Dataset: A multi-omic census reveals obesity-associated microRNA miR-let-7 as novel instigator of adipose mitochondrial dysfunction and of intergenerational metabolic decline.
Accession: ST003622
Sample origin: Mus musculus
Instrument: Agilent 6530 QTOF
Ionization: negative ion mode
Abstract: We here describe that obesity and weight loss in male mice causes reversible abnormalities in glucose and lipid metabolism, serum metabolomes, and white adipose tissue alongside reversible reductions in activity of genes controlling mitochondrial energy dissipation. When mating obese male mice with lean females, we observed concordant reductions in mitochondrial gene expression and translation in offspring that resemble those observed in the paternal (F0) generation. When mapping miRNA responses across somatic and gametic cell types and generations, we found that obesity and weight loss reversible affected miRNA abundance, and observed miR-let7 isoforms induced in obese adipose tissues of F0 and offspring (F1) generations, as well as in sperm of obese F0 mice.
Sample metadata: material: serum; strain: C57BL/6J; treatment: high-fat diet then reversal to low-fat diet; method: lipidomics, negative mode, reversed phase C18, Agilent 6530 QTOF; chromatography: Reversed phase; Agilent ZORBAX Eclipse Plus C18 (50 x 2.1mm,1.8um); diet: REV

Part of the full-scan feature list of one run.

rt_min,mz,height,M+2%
2.67,195.083,1.3e3,-
2.67,277.206,2.1e3,-
2.67,146.976,1.4e3,-
2.68,545.017,2.6e3,-
2.69,397.230,2.5e3,-
2.69,291.203,2.0e3,-
2.69,671.269,2.0e3,-
2.69,423.151,1.8e3,-
2.69,146.971,1.4e3,-
2.70,734.502,2.0e3,-
2.70,633.034,1.3e3,-
2.70,101.937,1.1e3,-
2.72,151.001,1.7e3,-
2.72,475.215,1.7e3,-
2.72,388.033,1.3e3,-
2.72,195.092,1.2e3,-
2.72,283.039,1.2e3,-
2.73,311.172,1.6e3,-
2.73,497.291,1.3e3,-
2.73,523.359,1.3e3,-
2.74,803.525,1.1e3,-
2.75,441.254,1.6e3,-
2.75,523.366,1.5e3,-
2.75,325.193,1.4e3,-
2.76,689.249,2.3e3,-
2.76,253.034,1.5e3,-
2.76,765.236,1.4e3,-
2.77,337.214,2.5e3,-
2.77,421.251,2.2e3,-
2.77,503.252,1.4e3,-
2.77,821.490,2.6e3,-
2.77,665.436,2.5e3,-
2.77,429.226,1.7e3,-
2.77,319.234,1.3e3,-
2.77,579.218,1.1e3,-
2.78,827.465,2.9e3,-
2.78,412.216,2.7e3,-
2.78,415.308,2.3e3,-
2.78,459.216,2.3e3,-
2.78,1038.735,2.2e3,-
2.78,1200.233,2.0e3,-
2.78,903.451,1.8e3,-
2.78,740.511,1.7e3,-
2.78,473.268,1.7e3,-
2.78,620.369,1.6e3,-
2.78,1013.676,1.5e3,-
2.78,666.426,1.5e3,-
2.78,822.482,1.4e3,-
2.78,965.678,1.3e3,-
2.78,848.531,1.2e3,-
2.78,511.230,1.2e3,-
2.78,555.257,1.1e3,-
2.79,683.233,2.9e3,25
2.79,347.222,2.3e3,-
2.79,291.205,2.0e3,-
2.79,375.218,2.0e3,-
2.79,469.263,2.0e3,-
2.79,883.676,1.5e3,-
2.79,425.227,1.5e3,-
2.79,909.467,1.4e3,-
2.79,657.436,1.4e3,-
2.79,872.496,1.3e3,-
2.79,541.217,1.2e3,-
2.79,649.228,1.1e3,-
2.79,679.442,1.1e3,-
2.80,655.246,1.8e3,-
2.80,875.470,1.6e3,-
2.80,567.226,1.5e3,-
2.80,931.676,1.5e3,-
2.80,900.525,1.4e3,-
2.80,433.333,1.2e3,-
2.81,735.461,2.6e3,-
2.81,461.225,2.2e3,-
2.81,495.368,1.9e3,-
2.81,395.225,1.2e3,-
2.81,787.454,1.1e3,-
2.81,451.342,1.1e3,-
2.82,388.215,3.2e3,-
2.82,769.461,2.9e3,-
2.82,759.459,1.6e3,-
2.82,851.467,1.5e3,-
2.82,339.208,1.4e3,-
2.82,521.229,1.4e3,-
2.82,545.210,1.2e3,-
2.82,763.442,1.2e3,60
2.82,817.470,1.1e3,-
2.82,644.370,1.1e3,-
2.82,401.215,2.0e3,-
2.82,631.246,1.9e3,-
2.82,543.226,1.7e3,-
2.82,692.412,1.6e3,-
2.82,625.229,1.4e3,-
2.82,707.230,1.2e3,-
2.83,689.428,2.0e3,-
2.83,371.223,1.6e3,-
2.83,729.456,1.4e3,-
2.84,665.424,1.7e3,-
2.85,337.228,2.3e3,-
2.85,490.284,1.9e3,-
2.85,319.232,1.4e3,-
